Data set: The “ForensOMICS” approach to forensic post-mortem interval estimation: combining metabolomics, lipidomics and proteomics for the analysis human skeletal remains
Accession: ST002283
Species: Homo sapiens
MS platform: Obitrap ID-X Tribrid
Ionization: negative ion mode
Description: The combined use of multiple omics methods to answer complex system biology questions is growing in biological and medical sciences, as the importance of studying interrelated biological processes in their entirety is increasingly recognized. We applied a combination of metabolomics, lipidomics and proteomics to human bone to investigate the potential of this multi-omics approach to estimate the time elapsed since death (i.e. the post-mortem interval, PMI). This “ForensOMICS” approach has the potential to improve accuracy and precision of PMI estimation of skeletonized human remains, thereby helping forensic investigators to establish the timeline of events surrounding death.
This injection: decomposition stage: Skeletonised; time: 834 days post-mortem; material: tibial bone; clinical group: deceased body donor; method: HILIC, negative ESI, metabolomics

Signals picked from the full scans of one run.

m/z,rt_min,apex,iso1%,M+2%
535.317,2.10,2.8e4,-,-
510.305,2.10,2.8e4,-,-
384.274,2.10,2.6e4,-,-
723.532,2.10,2.5e4,-,-
579.292,2.10,2.5e4,-,-
470.286,2.10,2.5e4,-,-
843.577,2.10,2.4e4,-,-
683.475,2.11,1.3e5,43,22
425.203,2.11,1.2e5,20,33
355.153,2.11,1.1e5,26,-
741.456,2.11,1.1e5,53,-
675.557,2.11,5.8e4,66,-
419.206,2.11,5.7e4,-,-
362.253,2.11,5.4e4,-,-
487.195,2.11,5.1e4,-,-
703.443,2.11,5.0e4,-,-
871.613,2.11,4.7e4,-,-
831.423,2.11,4.6e4,50,-
1085.682,2.11,4.6e4,68,-
705.466,2.11,4.3e4,-,-
431.030,2.11,4.1e4,-,-
798.571,2.11,4.0e4,-,-
961.441,2.11,3.8e4,-,-
397.234,2.11,3.7e4,-,-
749.449,2.11,3.6e4,-,-
794.536,2.11,3.4e4,-,-
449.042,2.11,3.4e4,-,-
774.467,2.11,3.3e4,-,-
659.563,2.11,2.9e4,-,-
823.593,2.11,2.8e4,-,-
1153.669,2.11,2.7e4,61,-
823.451,2.11,2.6e4,-,-
481.294,2.11,1.1e5,44,-
747.452,2.11,4.4e4,-,-
374.268,2.11,3.3e4,-,-
888.439,2.11,3.0e4,-,-
614.111,2.11,2.8e4,-,-
747.620,2.12,1.0e5,35,-
419.217,2.12,4.2e4,-,-
815.438,2.12,3.3e4,-,-
896.264,2.12,3.0e4,-,-
465.263,2.12,2.4e4,-,-
826.470,2.13,5.6e4,-,-
870.610,2.13,5.4e4,-,-
478.294,2.13,3.7e4,-,-
899.411,2.13,3.5e4,-,-
811.525,2.13,3.4e4,-,-
545.281,2.13,2.9e4,-,-
1141.696,2.13,2.8e4,-,-
744.605,2.13,2.6e4,-,-
596.379,2.13,2.4e4,-,-
639.194,2.14,1.1e5,-,-
565.189,2.14,1.0e5,-,-
517.301,2.14,9.9e4,35,-
411.252,2.14,7.5e4,33,-
713.471,2.14,6.0e4,64,-
613.110,2.14,5.5e4,-,-
538.315,2.14,5.3e4,32,-
495.047,2.14,4.6e4,46,-
913.659,2.14,4.4e4,-,-
887.437,2.14,4.0e4,-,-
935.260,2.14,3.7e4,-,-
520.210,2.14,3.2e4,-,-
827.447,2.14,2.7e4,-,-
479.281,2.14,2.6e4,-,-
684.423,2.14,2.5e4,-,-
588.197,2.14,2.4e4,-,-
616.985,2.15,1.1e5,18,-
633.177,2.15,7.6e4,30,-
509.176,2.15,7.3e4,-,-
662.991,2.15,6.3e4,-,-
578.407,2.15,6.2e4,-,-
645.151,2.15,4.0e4,37,-
775.168,2.15,3.8e4,-,-
617.199,2.15,3.4e4,-,-
561.178,2.15,3.3e4,-,-
433.100,2.15,2.8e4,-,-
547.279,2.15,2.8e4,-,-
611.400,2.15,2.8e4,-,-
629.165,2.15,2.8e4,-,-
662.114,2.15,2.7e4,-,-
955.423,2.15,2.5e4,-,-
471.296,2.16,8.6e4,26,-
415.316,2.16,8.0e4,29,-
577.164,2.16,5.3e4,-,-
367.085,2.16,3.0e4,-,-
571.044,2.16,2.9e4,-,-
665.006,2.17,1.1e5,17,-
583.117,2.17,8.4e4,52,33
707.181,2.17,6.6e4,28,-
374.044,2.17,5.7e4,-,-
769.152,2.17,4.4e4,-,-
676.105,2.17,3.8e4,-,-
566.193,2.17,2.8e4,-,-
701.164,2.18,5.5e4,32,-
773.092,2.18,4.1e4,63,-
651.472,2.18,3.6e4,43,-
600.107,2.18,3.3e4,-,-
843.155,2.18,3.2e4,-,-
649.087,2.18,3.0e4,52,-
